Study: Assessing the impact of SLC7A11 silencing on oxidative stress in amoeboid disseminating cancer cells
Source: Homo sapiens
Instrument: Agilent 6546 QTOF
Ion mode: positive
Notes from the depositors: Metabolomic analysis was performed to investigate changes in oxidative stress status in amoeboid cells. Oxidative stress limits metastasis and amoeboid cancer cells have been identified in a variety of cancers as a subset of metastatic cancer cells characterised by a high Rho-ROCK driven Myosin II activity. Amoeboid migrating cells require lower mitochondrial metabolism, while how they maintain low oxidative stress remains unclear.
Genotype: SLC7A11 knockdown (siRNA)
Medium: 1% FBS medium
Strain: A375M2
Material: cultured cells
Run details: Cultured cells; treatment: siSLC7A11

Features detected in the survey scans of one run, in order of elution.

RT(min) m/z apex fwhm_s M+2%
6.19 214.927 1.7e4 14 -
6.27 236.909 5.2e3 18 -
6.31 632.787 7.3e3 172 -
6.32 129.138 5.4e3 33 -
6.34 272.134 9.2e3 9 -
6.36 154.083 6.4e3 23 -
6.37 237.083 5.9e3 45 -
6.39 396.259 1.4e4 12 -
6.41 648.754 5.5e3 38 -
6.41 923.010 5.2e3 26 -
6.46 508.014 5.8e3 31 -
6.46 721.911 5.4e3 67 -
6.47 922.005 1.6e4 152 -
6.47 343.959 6.0e3 14 -
6.47 654.769 4.9e3 81 -
6.51 129.102 7.9e3 12 -
6.52 418.869 5.9e3 7 -
6.52 376.906 5.5e3 36 -
6.56 508.001 1.2e4 44 -
6.56 440.860 7.7e3 183 -
6.61 176.979 7.5e3 88 -
6.61 216.896 4.9e3 36 -
6.62 567.929 8.6e3 44 -
6.62 648.748 5.0e3 30 -
6.64 224.885 5.3e3 17 -
6.66 529.982 7.1e3 69 -
6.67 123.055 1.5e4 5 -
6.67 664.114 1.2e4 4 -
6.67 545.947 1.2e4 60 -
6.67 271.125 8.1e3 9 -
6.67 508.013 5.8e3 21 -
6.69 112.050 1.1e4 6 -
6.69 465.206 9.7e3 4 -
6.69 127.072 9.3e3 11 -
6.69 119.035 5.8e3 14 -
6.71 396.259 1.1e4 5 -
6.71 150.054 7.9e3 6 -
6.71 225.083 5.3e3 8 -
6.72 236.909 5.5e3 57 -
6.72 150.077 5.2e3 6 -
6.72 226.067 5.0e3 13 -
6.74 266.110 8.1e3 9 -
6.74 396.886 7.1e3 16 -
6.76 231.097 1.3e4 9 -
6.76 253.078 1.1e4 10 -
6.76 102.127 5.9e3 10 -
6.77 106.065 9.4e3 5 -
6.79 156.076 1.2e4 14 -
6.79 138.065 1.0e4 6 -
6.81 110.071 1.7e4 15 -
6.81 268.102 1.1e4 10 -
6.81 283.128 6.9e3 17 -
6.81 212.052 6.7e3 6 -
6.82 269.109 1.1e4 14 -
6.82 158.153 6.2e3 7 -
6.84 116.088 7.6e3 14 -
6.84 424.100 7.1e3 8 -
6.84 224.885 5.2e3 13 -
6.86 241.116 8.7e3 5 -
6.86 102.091 6.4e3 9 -
6.87 241.153 1.7e4 16 -
6.87 235.128 1.4e4 18 17
6.87 134.099 7.3e3 13 -
6.87 214.154 6.4e3 5 -
6.87 237.133 5.8e3 10 -
6.87 376.904 5.4e3 22 -
6.89 109.063 1.7e4 19 -
6.89 176.065 9.8e3 24 -
6.89 435.206 6.1e3 13 -
6.91 144.065 7.4e3 17 -
6.91 162.065 6.9e3 12 -
6.91 457.188 5.8e3 12 -
6.92 201.122 1.9e4 10 -
6.92 367.993 1.4e4 19 -
6.92 352.016 5.4e3 16 -
6.92 257.123 5.1e3 10 -
6.94 535.985 1.8e4 6 -
6.94 348.121 1.5e4 11 -
6.94 360.024 1.3e4 4 -
6.94 366.039 1.0e4 6 -
6.94 453.170 1.0e4 5 -
6.94 304.065 9.8e3 6 -
6.94 557.967 9.0e3 4 -
6.94 194.044 8.5e3 5 -
6.94 258.059 7.9e3 4 -
6.94 711.948 7.5e3 6 -
6.94 542.001 7.5e3 6 -
6.94 212.054 7.3e3 6 -
6.94 258.108 7.0e3 7 -
6.94 755.910 5.2e3 5 -
6.94 276.070 5.0e3 5 -
6.96 305.096 1.4e4 5 -
6.96 148.060 1.1e4 5 -
6.96 102.054 6.2e3 8 -
6.96 346.025 5.3e3 8 -
6.96 170.048 5.2e3 12 -
6.96 733.926 5.0e3 4 -
6.96 559.919 4.9e3 15 -
6.97 107.048 1.7e4 5 -
6.97 118.064 1.5e4 5 -
